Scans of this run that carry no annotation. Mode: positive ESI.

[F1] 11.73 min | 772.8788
Ion m/z | height
--- | ---
725.832 | 100
725.500 | 94
726.172 | 72
226.953 | 54
117.097 | 45
424.278 | 43
482.319 | 42
726.506 | 38
453.293 | 38
447.290 | 36
233.180 | 35
467.312 | 34
175.137 | 33
186.128 | 33
767.513 | 32
99.086 | 31
679.459 | 31
389.255 | 31
419.264 | 31
496.333 | 30
511.337 | 29
540.356 | 28
563.380 | 28
395.253 | 28
380.252 | 27
569.382 | 27
769.865 | 27
505.337 | 26

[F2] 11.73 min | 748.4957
Ion m/z | height
--- | ---
725.502 | 100
725.834 | 91
745.181 | 90
726.171 | 66
744.846 | 64
745.516 | 62
745.852 | 30
726.504 | 30
726.838 | 15
746.186 | 14
746.514 | 8
727.172 | 5
745.066 | 3

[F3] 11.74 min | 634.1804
Ion m/z | height
--- | ---
634.179 | 100
226.954 | 39
158.969 | 18
631.405 | 13
90.983 | 7
630.926 | 7
632.414 | 4
630.675 | 4
453.294 | 4
424.279 | 3
117.098 | 3
490.312 | 3
395.254 | 3
380.250 | 3
373.238 | 3
525.357 | 3
351.224 | 3
432.278 | 3
157.126 | 3
519.336 | 3
415.943 | 3
547.371 | 2
177.115 | 2
362.926 | 2
554.381 | 2
405.245 | 2
319.176 | 2
467.312 | 2

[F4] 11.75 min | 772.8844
Ion m/z | height
--- | ---
725.837 | 100
725.499 | 71
726.166 | 67
226.956 | 63
175.137 | 58
117.096 | 57
482.318 | 56
409.267 | 55
453.299 | 51
424.273 | 48
540.351 | 48
679.465 | 46
395.252 | 44
467.311 | 42
621.419 | 41
767.518 | 40
447.293 | 39
438.293 | 37
737.509 | 36
505.336 | 36
511.336 | 36
496.333 | 35
419.262 | 33
569.381 | 33
157.126 | 33
535.344 | 30
583.396 | 29
769.523 | 29

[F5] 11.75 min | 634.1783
Ion m/z | height
--- | ---
634.178 | 100
226.955 | 39
158.969 | 12
631.409 | 10
632.411 | 7
630.929 | 4
438.293 | 4
631.182 | 4
90.980 | 3
395.257 | 3
504.327 | 3
518.341 | 3
554.371 | 3
554.880 | 3
432.280 | 3
461.296 | 3
583.389 | 3
612.413 | 3
518.838 | 3
475.301 | 2
366.241 | 2
380.246 | 2
468.303 | 2
226.918 | 2
467.327 | 2
562.367 | 2
591.388 | 2
163.006 | 2

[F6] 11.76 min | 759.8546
Ion m/z | height
--- | ---
759.857 | 100
740.506 | 12
740.174 | 12
737.503 | 6
756.497 | 6
438.290 | 6
467.309 | 6
518.346 | 6
496.330 | 5
489.329 | 5
433.280 | 5
409.269 | 5
175.137 | 5
380.249 | 5
563.375 | 5
431.277 | 5
389.252 | 4
547.363 | 4
491.316 | 4
576.392 | 4
740.850 | 4
373.242 | 4
447.297 | 4
460.304 | 4
505.338 | 4
607.406 | 3
679.454 | 3
117.096 | 3

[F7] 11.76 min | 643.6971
Ion m/z | height
--- | ---
640.918 | 100
640.411 | 75
641.417 | 59
641.930 | 37
496.326 | 31
525.360 | 29
117.095 | 26
554.371 | 25
432.274 | 24
431.286 | 23
467.311 | 23
395.262 | 22
467.816 | 22
526.337 | 22
429.288 | 21
371.240 | 21
410.262 | 21
389.253 | 20
380.747 | 20
584.398 | 20
511.333 | 20
344.217 | 19
409.772 | 18
438.794 | 18
612.415 | 17
518.850 | 17
549.359 | 17
555.379 | 17

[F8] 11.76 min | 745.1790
Ion m/z | height
--- | ---
745.180 | 100
725.835 | 58
725.500 | 54
726.167 | 31
726.498 | 14
741.515 | 10
467.313 | 10
496.330 | 8
525.352 | 8
438.290 | 7
447.292 | 7
737.498 | 6
380.249 | 6
117.095 | 6
467.811 | 6
505.338 | 5
726.837 | 5
741.846 | 5
371.246 | 5
554.371 | 5
679.459 | 5
563.374 | 5
621.417 | 5
409.269 | 4
87.050 | 4
438.792 | 4
389.252 | 4
525.853 | 3

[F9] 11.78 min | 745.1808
Ion m/z | height
--- | ---
745.181 | 100
725.833 | 43
725.499 | 33
726.167 | 24
726.503 | 13
438.288 | 9
467.314 | 7
409.270 | 7
737.504 | 7
741.513 | 7
505.335 | 7
447.295 | 6
496.332 | 6
525.352 | 6
679.463 | 6
380.248 | 5
554.376 | 5
186.127 | 4
438.794 | 4
496.834 | 4
467.815 | 4
621.420 | 4
175.138 | 4
583.393 | 4
563.380 | 4
380.752 | 4
389.250 | 3
741.847 | 3

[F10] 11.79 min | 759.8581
Ion m/z | height
--- | ---
759.857 | 100
409.270 | 6
740.512 | 5
496.330 | 5
460.304 | 5
740.846 | 5
431.280 | 5
433.282 | 5
489.324 | 4
467.310 | 4
438.286 | 4
117.096 | 4
402.263 | 4
737.504 | 4
547.366 | 4
679.459 | 4
467.813 | 3
447.296 | 3
723.484 | 3
525.858 | 3
496.833 | 3
157.126 | 3
518.351 | 3
740.182 | 3
373.238 | 3
380.250 | 3
491.321 | 3
233.177 | 3

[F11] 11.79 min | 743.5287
Ion m/z | height
--- | ---
740.509 | 100
740.174 | 74
740.844 | 70
741.178 | 36
725.836 | 29
725.495 | 29
726.168 | 16
741.511 | 14
467.312 | 12
409.271 | 9
496.332 | 9
679.463 | 9
438.292 | 8
117.096 | 8
737.501 | 8
505.335 | 7
525.352 | 7
389.253 | 7
380.250 | 6
175.137 | 6
621.419 | 6
563.378 | 6
740.245 | 6
554.375 | 6
447.289 | 6
87.050 | 5
496.833 | 5
741.850 | 5

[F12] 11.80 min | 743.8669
Ion m/z | height
--- | ---
740.511 | 100
740.844 | 81
740.175 | 59
725.500 | 51
725.834 | 48
741.177 | 41
726.172 | 28
741.515 | 22
438.291 | 21
409.269 | 19
737.504 | 16
496.334 | 16
467.312 | 16
117.097 | 14
525.351 | 13
447.296 | 13
505.337 | 13
679.462 | 11
563.376 | 11
621.414 | 10
380.250 | 9
389.255 | 9
87.049 | 8
726.508 | 8
233.180 | 7
467.813 | 7
554.375 | 7
438.795 | 7

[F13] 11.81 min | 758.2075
Ion m/z | height
--- | ---
467.313 | 100
431.284 | 92
117.095 | 92
505.337 | 89
740.508 | 81
460.304 | 79
175.136 | 73
723.490 | 69
489.324 | 69
438.292 | 66
518.349 | 65
389.257 | 61
447.294 | 60
496.331 | 60
756.498 | 60
754.842 | 59
402.260 | 58
755.515 | 56
518.853 | 55
737.506 | 53
233.179 | 52
755.184 | 51
409.265 | 50
679.459 | 50
467.817 | 49
576.392 | 49
460.802 | 48
665.446 | 47

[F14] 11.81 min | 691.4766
Ion m/z | height
--- | ---
689.211 | 100
689.469 | 92
226.955 | 81
410.258 | 61
688.962 | 56
496.331 | 52
670.958 | 51
691.469 | 48
554.370 | 46
446.286 | 45
671.205 | 44
117.097 | 44
175.137 | 42
689.709 | 37
133.091 | 37
678.210 | 36
583.895 | 35
497.327 | 35
628.415 | 35
407.235 | 34
460.302 | 34
555.877 | 34
526.345 | 32
233.177 | 32
409.275 | 32
417.267 | 31
482.316 | 31
569.377 | 31

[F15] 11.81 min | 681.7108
Ion m/z | height
--- | ---
681.708 | 100
678.452 | 29
678.708 | 16
678.205 | 16
678.966 | 10
417.263 | 9
667.450 | 9
679.465 | 8
667.199 | 7
483.313 | 6
562.370 | 6
410.260 | 5
504.322 | 5
667.703 | 5
403.259 | 5
519.831 | 5
424.275 | 5
432.274 | 5
389.214 | 5
679.418 | 5
548.350 | 5
468.305 | 5
377.217 | 5
677.954 | 5
505.331 | 5
435.255 | 5
666.955 | 4
395.262 | 4

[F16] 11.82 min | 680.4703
Ion m/z | height
--- | ---
677.412 | 100
678.202 | 94
678.453 | 74
677.955 | 54
678.704 | 47
677.216 | 28
475.313 | 23
417.272 | 20
678.956 | 20
677.718 | 17
584.393 | 17
117.096 | 16
467.307 | 15
497.328 | 15
665.963 | 15
489.320 | 14
395.251 | 14
468.304 | 14
680.464 | 14
352.217 | 13
519.339 | 13
226.955 | 13
533.358 | 13
583.887 | 13
526.350 | 12
402.260 | 12
505.333 | 11
666.211 | 11

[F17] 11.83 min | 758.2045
Ion m/z | height
--- | ---
756.495 | 100
489.322 | 86
431.280 | 78
665.443 | 74
505.335 | 71
157.126 | 70
737.501 | 70
402.262 | 67
117.096 | 67
409.269 | 67
467.315 | 67
496.329 | 65
518.344 | 63
438.290 | 61
460.304 | 58
233.177 | 58
460.804 | 58
447.293 | 57
723.486 | 57
433.280 | 57
525.350 | 56
373.239 | 54
755.183 | 49
438.789 | 48
679.454 | 47
489.825 | 46
547.364 | 45
431.781 | 43

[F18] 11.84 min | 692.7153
Ion m/z | height
--- | ---
692.714 | 100
226.954 | 8
526.341 | 8
689.450 | 7
175.136 | 7
417.261 | 6
439.282 | 6
157.126 | 6
438.290 | 5
468.302 | 5
583.894 | 5
519.335 | 5
389.250 | 5
677.947 | 5
395.252 | 5
584.395 | 5
562.367 | 5
87.048 | 5
133.091 | 5
496.329 | 5
569.376 | 4
634.430 | 4
424.273 | 4
425.265 | 4
447.290 | 4
671.950 | 4
186.129 | 4
475.301 | 4

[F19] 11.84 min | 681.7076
Ion m/z | height
--- | ---
681.708 | 100
678.206 | 14
678.445 | 9
446.288 | 7
678.706 | 6
679.420 | 6
439.287 | 6
555.374 | 6
226.954 | 5
388.245 | 5
468.298 | 5
432.273 | 5
666.958 | 5
519.839 | 4
548.357 | 4
584.375 | 4
667.194 | 4
667.430 | 4
475.309 | 4
554.372 | 4
438.291 | 4
417.258 | 4
461.292 | 4
565.362 | 4
460.296 | 4
667.699 | 4
621.411 | 4
380.246 | 3

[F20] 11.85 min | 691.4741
Ion m/z | height
--- | ---
689.458 | 100
689.211 | 92
226.953 | 62
554.373 | 58
670.948 | 57
691.464 | 53
438.288 | 51
583.396 | 50
117.096 | 50
681.443 | 49
525.352 | 48
511.344 | 47
467.309 | 45
688.955 | 45
380.248 | 44
504.332 | 44
584.383 | 44
671.450 | 42
671.206 | 41
447.290 | 41
613.405 | 41
409.266 | 40
177.119 | 39
688.717 | 38
175.137 | 38
679.457 | 38
518.850 | 37
627.417 | 37

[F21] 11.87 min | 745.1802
Ion m/z | height
--- | ---
745.180 | 100
438.290 | 9
725.497 | 8
467.311 | 7
496.332 | 7
725.832 | 6
409.270 | 6
505.334 | 6
447.294 | 6
737.504 | 6
525.352 | 5
726.169 | 5
679.459 | 4
554.374 | 4
621.417 | 4
389.252 | 4
117.096 | 4
563.376 | 4
467.815 | 4
380.248 | 4
186.129 | 4
583.392 | 4
496.834 | 3
438.792 | 3
175.137 | 3
157.109 | 3
380.749 | 3
409.770 | 3

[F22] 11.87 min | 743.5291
Ion m/z | height
--- | ---
740.506 | 100
467.312 | 72
409.270 | 70
438.291 | 67
496.331 | 66
740.175 | 66
737.504 | 64
525.353 | 57
740.841 | 57
447.291 | 56
679.458 | 54
725.833 | 47
380.248 | 47
389.255 | 46
505.336 | 46
117.095 | 45
725.498 | 45
621.419 | 41
563.379 | 38
554.374 | 36
496.832 | 35
175.138 | 35
409.770 | 35
525.853 | 34
741.175 | 31
186.127 | 29
583.395 | 29
438.792 | 29

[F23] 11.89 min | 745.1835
Ion m/z | height
--- | ---
745.183 | 100
467.313 | 8
438.292 | 8
409.270 | 7
496.332 | 7
525.354 | 6
737.508 | 6
725.837 | 6
380.250 | 5
117.097 | 5
725.500 | 5
438.793 | 5
679.461 | 5
505.338 | 5
447.296 | 5
467.815 | 4
389.254 | 4
496.835 | 4
621.423 | 4
554.376 | 4
563.378 | 4
525.857 | 4
351.230 | 4
583.394 | 3
186.128 | 3
726.166 | 3
409.771 | 3
175.138 | 3

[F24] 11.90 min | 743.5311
Ion m/z | height
--- | ---
438.292 | 100
467.312 | 100
409.272 | 99
447.296 | 90
525.354 | 85
496.334 | 85
737.507 | 84
621.420 | 74
505.340 | 74
740.502 | 74
389.254 | 72
563.380 | 70
679.463 | 67
554.378 | 66
740.180 | 62
725.837 | 56
467.816 | 53
117.096 | 52
496.833 | 49
186.128 | 49
725.501 | 48
740.843 | 46
525.855 | 45
380.251 | 43
738.509 | 40
157.127 | 40
438.791 | 39
175.137 | 39

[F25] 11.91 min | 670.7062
Ion m/z | height
--- | ---
670.707 | 100
667.454 | 10
667.196 | 10
667.698 | 6
226.956 | 6
475.310 | 5
117.098 | 5
467.316 | 4
504.335 | 4
439.284 | 4
388.251 | 4
666.954 | 4
158.971 | 4
391.236 | 4
438.289 | 4
525.357 | 4
446.291 | 4
453.297 | 4
447.293 | 4
460.302 | 4
656.443 | 4
381.241 | 3
505.336 | 3
496.337 | 3
533.348 | 3
518.348 | 3
449.280 | 3
482.320 | 3

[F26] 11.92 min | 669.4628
Ion m/z | height
--- | ---
666.211 | 100
666.463 | 97
666.710 | 52
667.201 | 38
666.960 | 38
665.957 | 34
667.453 | 31
226.956 | 23
158.970 | 13
667.701 | 12
666.774 | 11
540.365 | 10
667.961 | 10
555.368 | 8
497.327 | 7
525.355 | 7
505.332 | 7
438.289 | 7
99.088 | 7
175.135 | 6
475.310 | 6
405.257 | 6
117.097 | 6
453.298 | 6
482.318 | 6
151.090 | 6
395.251 | 6
562.377 | 6

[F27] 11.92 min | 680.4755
Ion m/z | height
--- | ---
677.414 | 100
678.413 | 37
678.214 | 27
677.961 | 25
467.310 | 25
380.251 | 24
677.214 | 24
677.720 | 23
660.201 | 23
680.480 | 21
613.411 | 20
460.801 | 19
496.837 | 19
525.355 | 19
460.292 | 18
438.295 | 18
431.281 | 18
99.086 | 18
388.250 | 17
175.138 | 17
533.850 | 16
563.370 | 16
659.943 | 15
621.426 | 15
424.274 | 15
547.363 | 15
653.428 | 14
417.265 | 14

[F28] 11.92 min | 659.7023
Ion m/z | height
--- | ---
659.700 | 100
656.197 | 30
656.446 | 19
656.693 | 19
583.400 | 8
496.333 | 6
417.269 | 6
540.362 | 6
656.946 | 5
554.369 | 5
657.445 | 5
90.982 | 5
645.189 | 5
226.956 | 5
409.271 | 5
380.251 | 5
525.359 | 4
216.930 | 4
511.337 | 4
117.097 | 4
563.379 | 4
389.250 | 4
644.938 | 4
175.138 | 4
467.303 | 4
655.938 | 4
612.416 | 4
547.385 | 4

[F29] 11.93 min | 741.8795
Ion m/z | height
--- | ---
467.314 | 100
438.292 | 91
447.296 | 75
409.272 | 74
496.334 | 71
380.252 | 65
525.357 | 65
679.466 | 65
737.504 | 63
505.339 | 58
621.421 | 52
554.379 | 52
389.255 | 50
438.796 | 50
467.814 | 50
117.096 | 48
563.380 | 47
583.397 | 39
186.130 | 36
525.854 | 36
496.837 | 35
738.513 | 33
740.251 | 33
351.229 | 32
175.137 | 30
739.998 | 29
313.202 | 29
409.773 | 28

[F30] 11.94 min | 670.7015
Ion m/z | height
--- | ---
670.704 | 100
667.451 | 7
496.338 | 5
667.699 | 5
468.308 | 4
667.200 | 4
562.372 | 4
667.787 | 4
226.955 | 4
497.317 | 4
117.097 | 4
555.373 | 4
505.333 | 4
613.406 | 4
175.137 | 3
554.377 | 3
467.307 | 3
540.359 | 3
584.387 | 3
475.300 | 3
417.265 | 3
621.419 | 3
419.270 | 3
453.295 | 3
591.398 | 3
526.347 | 3
548.352 | 3
381.245 | 3

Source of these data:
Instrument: impact
Study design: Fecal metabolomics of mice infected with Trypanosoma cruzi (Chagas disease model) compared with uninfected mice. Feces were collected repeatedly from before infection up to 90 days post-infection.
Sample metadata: method: LC-MS C18 positive ESI, maXis Impact; run type: pooled QC
